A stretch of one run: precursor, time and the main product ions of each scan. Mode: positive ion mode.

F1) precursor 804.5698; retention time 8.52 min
peak_mz = 117.0900 184.0730 215.1473 233.1744 244.1631 273.1873 302.2072 447.2925 563.3713 795.5480 800.5410 801.5538 802.5264 804.5662
Rel. Int. = 69 100 41 31 42 60 29 33 33 36 30 36 23 23

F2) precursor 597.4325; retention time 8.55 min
peak_mz = 111.1156 157.1003 282.2769 317.1727 318.1781 323.2948 577.5316 579.5355 580.5409 594.5080 595.4044 595.4461 595.5560 597.4337
Rel. Int. = 4 9 20 15 4 4 4 8 6 5 6 5 8 100

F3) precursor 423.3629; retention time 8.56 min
peak_mz = 85.0612 119.1003 127.1443 135.1183 191.1759 193.0825 271.2074 273.2308 357.2736 380.3419 391.7093 406.3589 421.3663 423.3597
Rel. Int. = 10 9 11 9 18 10 9 10 10 11 11 11 16 100

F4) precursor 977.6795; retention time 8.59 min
peak_mz = 227.2000 255.2373 595.9272 607.4152 639.3484 681.4264 756.5291 803.0379 885.8823 922.4415 973.6639 973.7233 975.6412 977.6785
Rel. Int. = 6 4 4 4 4 4 4 4 4 4 4 6 14 100

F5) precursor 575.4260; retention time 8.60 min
peak_mz = 108.0840 273.1879 281.2881 317.1704 318.1809 319.1871 368.3394 447.2973 572.0370 572.4749 573.3442 573.4175 573.4782 575.4323
Rel. Int. = 6 6 4 18 8 43 5 6 6 26 6 32 9 100

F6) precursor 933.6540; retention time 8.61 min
peak_mz = 201.1631 227.2074 228.2035 305.9696 511.3072 649.0750 733.4523 841.9412 881.7994 929.6085 930.6120 931.5193 931.6655 933.6523
Rel. Int. = 2 3 8 3 3 2 3 3 2 4 3 3 3 100

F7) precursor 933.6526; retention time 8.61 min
peak_mz = 101.0700 228.2038 293.6948 305.9858 427.3087 485.3549 733.4897 929.1182 929.6686 931.5220 931.6105 931.6802 931.7565 933.6531
Rel. Int. = 2 3 2 2 2 2 4 3 4 2 3 6 3 100

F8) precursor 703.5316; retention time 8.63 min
peak_mz = 175.1321 183.1299 374.2447 445.2921 461.3976 579.2811 649.7729 673.9845 699.4918 700.4968 701.4919 701.5518 701.7926 703.5350
Rel. Int. = 8 9 9 8 10 9 14 10 11 31 34 23 9 100

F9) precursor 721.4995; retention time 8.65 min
peak_mz = 255.1856 323.0860 368.3223 373.2516 407.3876 453.2307 467.3044 468.3147 585.5150 609.3735 718.4589 718.4984 719.4757 721.4963
Rel. Int. = 11 17 15 19 11 13 17 13 13 19 12 20 31 100

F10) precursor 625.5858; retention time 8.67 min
peak_mz = 540.0041 622.0287 623.0317 624.0331
Rel. Int. = 11 100 27 5

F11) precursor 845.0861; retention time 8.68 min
peak_mz = 166.1208 184.0761 227.2013 505.3522 561.3779 645.4186 841.5677 841.6180 841.6779 842.1059 842.6062 843.1021 843.5742 845.0854
Rel. Int. = 4 6 6 3 4 4 5 5 4 9 8 4 27 100

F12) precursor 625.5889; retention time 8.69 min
peak_mz = 245.9373 540.0062 558.0167 622.0291 623.0314 624.0311
Rel. Int. = 5 11 4 100 30 5

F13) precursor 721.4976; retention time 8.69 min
peak_mz = 99.0801 117.0918 215.1513 279.0588 285.2076 329.2312 469.2936 563.3676 609.3688 610.3871 718.5166 719.4999 719.5558 721.5018
Rel. Int. = 15 25 12 20 22 13 12 12 25 15 16 16 14 100

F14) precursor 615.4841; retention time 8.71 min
peak_mz = 117.0903 212.9215 225.0063 227.9302 239.1683 243.9416 245.9353 248.1646 269.9368 366.2344 393.9674 438.3084 540.0010 613.4682
Rel. Int. = 73 49 48 100 64 81 55 49 71 53 92 51 53 60

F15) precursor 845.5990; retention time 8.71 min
peak_mz = 175.1340 184.0761 256.2331 409.3306 699.9778 841.5673 841.6447 842.5485 842.6105 842.6601 843.1123 843.5691 844.0829 845.5951
Rel. Int. = 2 6 2 2 2 3 4 2 3 3 3 14 6 100

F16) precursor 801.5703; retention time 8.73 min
peak_mz = 184.0726 281.1723 291.2135 364.2487 442.1577 485.1458 601.3960 655.4501 797.4955 797.5563 797.6165 798.5820 799.6085 801.5698
Rel. Int. = 7 2 2 1 1 2 2 1 3 4 3 2 5 100

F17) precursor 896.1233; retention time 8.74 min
peak_mz = 99.0793 115.0776 175.1358 233.1782 436.3518 678.1461 787.8519 891.6356 892.6935 893.0943 893.6661 893.6871 894.5819 896.1233
Rel. Int. = 17 8 10 10 13 7 8 8 10 9 14 12 10 100

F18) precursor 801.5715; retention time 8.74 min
peak_mz = 108.0884 184.0714 227.2075 255.2299 601.3867 731.8295 797.5215 797.6084 798.2251 798.5259 798.6110 799.2152 799.5724 801.5717
Rel. Int. = 1 3 1 1 1 1 1 2 1 1 2 1 2 100

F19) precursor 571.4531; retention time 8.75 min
peak_mz = 144.0780 173.0783 223.1408 247.9297 267.1764 282.2807 310.3039 319.1907 324.9725 568.4453 569.2620 569.3571 569.4557 571.4557
Rel. Int. = 11 9 9 8 9 12 11 10 8 11 9 11 20 100

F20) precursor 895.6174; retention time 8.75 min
peak_mz = 195.1495 197.1138 358.2814 497.3771 534.3734 561.3408 597.3975 664.5816 841.5626 891.6812 892.6246 893.6448 894.1053 895.6158
Rel. Int. = 9 8 8 8 7 8 9 7 9 10 13 28 7 100

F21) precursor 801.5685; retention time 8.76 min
peak_mz = 184.0725 185.0788 227.2028 233.1737 311.2191 445.2902 635.4603 636.4739 797.5446 797.6190 798.5626 798.6127 799.5639 801.5725
Rel. Int. = 3 2 2 2 1 2 3 2 2 2 4 2 7 100

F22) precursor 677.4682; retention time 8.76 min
peak_mz = 99.0794 117.0868 175.1330 286.8769 404.2641 424.3735 565.3475 673.5105 674.4664 674.5200 674.5599 675.4667 675.6199 677.4686
Rel. Int. = 13 9 11 11 10 10 18 10 16 11 9 29 12 100

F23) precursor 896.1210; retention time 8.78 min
peak_mz = 175.1354 569.9841 658.1448 756.9952 787.5469 888.6974 892.5609 892.6214 893.1442 893.6389 893.6840 894.3954 894.6094 896.1215
Rel. Int. = 6 7 6 6 6 6 7 10 8 10 6 6 15 100

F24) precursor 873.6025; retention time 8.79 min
peak_mz = 99.0794 117.0896 157.1182 169.1043 241.1333 447.2841 549.3041 663.4666 787.0245 869.6214 870.6455 870.7123 871.6282 873.6084
Rel. Int. = 8 15 8 7 7 16 7 7 7 9 18 9 32 100

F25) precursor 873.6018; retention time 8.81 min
peak_mz = 115.0739 184.0768 233.1741 284.2096 325.2214 363.9100 380.2816 423.3680 641.4159 870.5620 870.6512 871.1329 871.6164 873.6053
Rel. Int. = 9 7 5 4 4 4 4 5 4 8 6 6 18 100

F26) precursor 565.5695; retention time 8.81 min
peak_mz = 260.2339 281.2707 281.2980 282.2837 283.2857 309.3329 310.3076 311.3185 327.3331 520.4785 562.5677 563.4208 563.5687 565.5706
Rel. Int. = 10 14 38 80 30 11 66 18 12 13 38 9 48 100

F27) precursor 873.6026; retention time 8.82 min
peak_mz = 108.0859 215.1395 219.1071 291.2150 313.2336 320.7393 675.6256 870.6150 871.1163 871.4576 871.5550 871.6205 871.7566 873.6041
Rel. Int. = 10 5 3 4 5 4 3 6 8 4 6 12 3 100

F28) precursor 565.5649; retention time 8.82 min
peak_mz = 87.0409 254.2171 281.2972 282.2783 283.2809 299.3062 309.3263 310.3134 311.3173 327.3305 520.4807 562.5695 563.5719 565.5706
Rel. Int. = 9 8 27 100 20 11 8 37 14 8 8 27 19 74

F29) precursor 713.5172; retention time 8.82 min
peak_mz = 117.0999 166.1324 176.7940 254.1829 268.2081 332.2269 401.2609 513.3223 568.3693 710.4783 710.9863 711.4583 711.5300 713.5208
Rel. Int. = 2 3 2 2 2 3 3 3 2 4 3 2 5 100

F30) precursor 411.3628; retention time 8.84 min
peak_mz = 107.0978 109.0976 117.0640 119.0912 133.0973 176.1156 184.0726 246.2246 283.2292 355.2707 393.3510 395.3547 409.3539 411.3609
Rel. Int. = 8 8 8 9 15 7 8 8 10 8 9 12 11 100

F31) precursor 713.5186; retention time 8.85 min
peak_mz = 81.0298 145.1075 157.1182 175.1354 227.2063 283.2677 445.2702 550.8053 710.5601 710.5955 711.3970 711.4696 711.5305 713.5195
Rel. Int. = 1 1 1 3 1 1 2 1 2 1 1 1 3 100

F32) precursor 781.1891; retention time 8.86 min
peak_mz = 115.0732 123.1161 357.0652 371.1002 372.1032 373.0962 445.1162 446.1353 447.1186 777.5212 777.5816 778.5740 779.5690 781.1901
Rel. Int. = 16 16 21 35 37 32 19 16 21 19 22 28 36 100

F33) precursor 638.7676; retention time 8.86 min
peak_mz = 166.1243 186.1226 195.1471 233.1745 253.1945 301.1940 373.2820 387.2499 411.3524 635.4374 635.4880 635.9203 636.4337 638.7632
Rel. Int. = 15 15 23 14 14 16 17 13 15 24 22 13 18 100

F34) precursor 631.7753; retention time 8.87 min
peak_mz = 80.9502 101.0648 175.1217 209.0829 233.1753 335.2269 342.2270 354.9218 361.2212 389.2784 617.4554 628.4926 628.9339 629.4868
Rel. Int. = 19 14 19 12 15 12 15 11 12 11 12 12 22 100

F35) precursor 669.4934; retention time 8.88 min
peak_mz = 131.0829 133.0890 149.1296 175.1346 193.0785 264.2663 282.2968 505.3328 577.0346 584.8011 666.4587 667.4376 667.5173 669.4893
Rel. Int. = 3 3 3 3 3 3 5 3 3 3 6 7 6 100

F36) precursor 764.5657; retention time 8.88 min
peak_mz = 184.0732 189.1672 317.2166 429.2811 537.2863 649.6507 760.8311 761.1008 761.1649 761.4064 761.5577 762.5164 762.5707 764.5660
Rel. Int. = 13 12 11 10 10 10 14 10 21 10 16 14 11 100

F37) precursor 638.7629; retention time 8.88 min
peak_mz = 99.0775 108.0841 175.1290 207.0668 211.0900 282.2772 343.3236 378.2488 521.3702 635.4191 635.4601 635.7533 636.8654 638.7618
Rel. Int. = 10 26 19 10 17 21 11 11 10 16 34 12 10 100

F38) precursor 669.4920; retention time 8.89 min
peak_mz = 89.0587 108.0838 115.0800 133.0860 186.1270 235.1387 291.2199 537.3465 666.4518 666.5647 667.4020 667.5009 667.9447 669.4916
Rel. Int. = 2 2 1 1 1 1 1 1 2 1 2 4 2 100

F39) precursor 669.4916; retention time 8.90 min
peak_mz = 108.0850 166.1266 169.0835 233.1680 238.8195 267.1870 621.1140 666.4145 666.4625 666.5205 667.3528 667.4785 667.5450 669.4910
Rel. Int. = 3 3 2 2 2 3 3 6 5 3 3 7 4 100

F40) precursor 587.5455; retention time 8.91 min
peak_mz = 123.0383 158.9710 163.0855 175.1334 187.9508 252.9319 270.9766 350.2646 411.3645 412.3460 558.0114 585.4036 585.4694 587.5534
Rel. Int. = 4 4 5 6 5 4 4 5 7 6 19 12 17 100

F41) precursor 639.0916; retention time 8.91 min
peak_mz = 81.0275 219.1482 264.2447 282.2835 299.1626 373.7466 423.3589 583.3796 635.4595 636.4224 636.5259 637.4517 637.4991 639.0980
Rel. Int. = 10 8 9 8 8 7 10 9 12 9 8 16 16 100

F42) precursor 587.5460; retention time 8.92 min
peak_mz = 79.0409 109.1067 117.0905 135.0969 246.9907 299.2469 301.2130 331.9591 411.3552 558.0183 584.4464 585.3851 585.4644 587.5448
Rel. Int. = 5 7 7 5 6 6 5 8 10 24 7 11 52 100

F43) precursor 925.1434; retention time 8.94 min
peak_mz = 566.9476 677.9802 789.9774 790.9907 802.2334 922.0098 922.1749 922.4952 922.6750 923.0144 923.6284 925.1437
Rel. Int. = 6 8 8 4 4 100 4 4 5 20 10 47

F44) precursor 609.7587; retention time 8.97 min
peak_mz = 108.0844 115.0763 117.0890 214.1412 224.1666 237.1204 244.1607 281.2947 309.3292 357.2320 365.1329 549.3843 606.6022 607.5848
Rel. Int. = 46 64 100 61 57 60 75 68 56 45 54 49 95 68

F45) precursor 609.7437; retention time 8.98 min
peak_mz = 117.0904 166.1281 195.1487 233.1835 235.1633 425.4147 430.2751 589.5450 606.5919 607.4092 607.4550 607.4957 607.5977 609.7465
Rel. Int. = 19 17 14 9 9 8 8 11 27 11 15 10 9 100

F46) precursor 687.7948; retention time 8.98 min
peak_mz = 117.0888 185.1216 391.7669 401.2347 429.2585 504.3437 535.6205 563.3705 684.5476 685.4453 685.5199 685.5495 686.1583 687.7925
Rel. Int. = 40 21 15 14 19 14 15 20 41 39 28 37 16 100

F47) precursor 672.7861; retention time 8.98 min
peak_mz = 81.0296 117.0920 125.1046 175.1320 177.1170 195.1624 368.2336 395.2633 458.3795 520.0996 669.4713 669.5249 670.5280 672.7840
Rel. Int. = 16 44 16 19 22 18 17 17 20 20 19 21 16 100

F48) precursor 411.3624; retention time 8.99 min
peak_mz = 80.9451 123.0414 133.0952 147.1158 153.0888 163.1367 185.8914 187.0371 239.1796 293.0957 299.1749 379.1665 409.3434 411.3657
Rel. Int. = 5 7 14 6 6 6 6 7 6 6 6 6 7 100

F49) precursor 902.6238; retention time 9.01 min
peak_mz = 87.0411 311.1869 505.3507 515.4040 556.4032 583.4763 778.2941 844.2173 854.5739 899.6467 900.1472 900.6000 900.6570 902.6262
Rel. Int. = 6 4 4 4 5 4 4 5 4 10 10 9 16 100

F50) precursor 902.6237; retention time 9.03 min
peak_mz = 99.0798 131.9978 177.0916 195.1464 409.3069 418.8265 469.3201 856.5916 898.6592 899.7298 900.1514 900.5024 900.6161 902.6235
Rel. Int. = 4 4 3 4 4 3 4 4 4 5 9 4 7 100

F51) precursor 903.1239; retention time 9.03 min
peak_mz = 115.0790 117.0914 295.1596 465.3385 592.4247 662.4448 677.4384 795.5151 900.1551 900.6411 900.7278 901.1517 901.6141 903.1303
Rel. Int. = 3 4 4 2 3 2 3 4 7 10 2 6 14 100

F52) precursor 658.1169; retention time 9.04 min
peak_mz = 117.0919 175.1363 247.8311 342.8713 390.2469 401.2326 403.2462 654.4648 654.9543 655.2855 655.4453 655.4930 656.5120 658.1123
Rel. Int. = 28 14 22 14 16 36 28 14 14 14 15 16 26 100

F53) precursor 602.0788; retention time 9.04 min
peak_mz = 81.0288 81.0669 186.1241 273.1906 317.1727 368.3269 411.3610 412.3602 505.3432 599.4056 599.4448 599.4691 599.6857 599.7331
Rel. Int. = 12 12 14 25 61 13 100 22 15 12 12 12 14 22

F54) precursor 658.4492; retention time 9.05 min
peak_mz = 115.0718 117.0927 157.1183 166.1266 186.1185 204.1577 215.1466 234.1847 252.1743 401.2255 403.2451 617.1725 656.5626 658.4492
Rel. Int. = 9 20 8 7 5 6 9 5 7 19 8 6 5 100

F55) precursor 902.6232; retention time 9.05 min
peak_mz = 175.1326 206.1328 303.1401 311.3176 563.3715 568.3932 637.4625 680.4586 853.5891 855.3865 898.6834 899.6526 900.6556 902.6239
Rel. Int. = 8 5 6 5 6 5 5 5 11 5 12 8 18 100

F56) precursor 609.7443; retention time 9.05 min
peak_mz = 89.0556 90.0526 107.9619 267.2723 281.2999 351.2989 371.2746 395.3768 411.3718 606.5918 607.4803 607.5071 607.5867 609.7449
Rel. Int. = 9 9 8 10 20 9 10 10 10 25 18 19 9 100

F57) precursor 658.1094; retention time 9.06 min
peak_mz = 108.0852 117.0899 172.1109 175.1334 286.8753 319.6899 380.3216 403.2456 463.2783 611.9831 655.4942 655.5249 656.2065 658.1091
Rel. Int. = 9 9 7 8 7 6 7 20 7 7 9 10 9 100

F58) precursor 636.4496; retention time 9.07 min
peak_mz = 80.9464 82.0606 89.0578 108.0831 142.0587 175.1402 211.0907 233.1803 346.2046 426.3095 597.0306 629.1908 633.4625 633.5035
Rel. Int. = 59 34 61 64 35 44 62 79 36 54 50 50 100 70

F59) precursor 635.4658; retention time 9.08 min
peak_mz = 81.0281 99.0786 108.0891 115.0786 117.0893 157.1223 211.0983 321.1660 321.2188 563.3685 603.4054 632.4979 633.4407 635.4615
Rel. Int. = 18 13 12 13 13 19 26 12 13 14 16 18 21 100

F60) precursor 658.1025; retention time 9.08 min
peak_mz = 95.0824 157.1391 193.1211 212.1430 233.1640 296.8999 403.2503 405.2392 410.2518 427.2476 446.2775 530.3973 655.9469 656.5207
Rel. Int. = 80 55 72 58 50 55 100 59 48 61 61 52 59 64
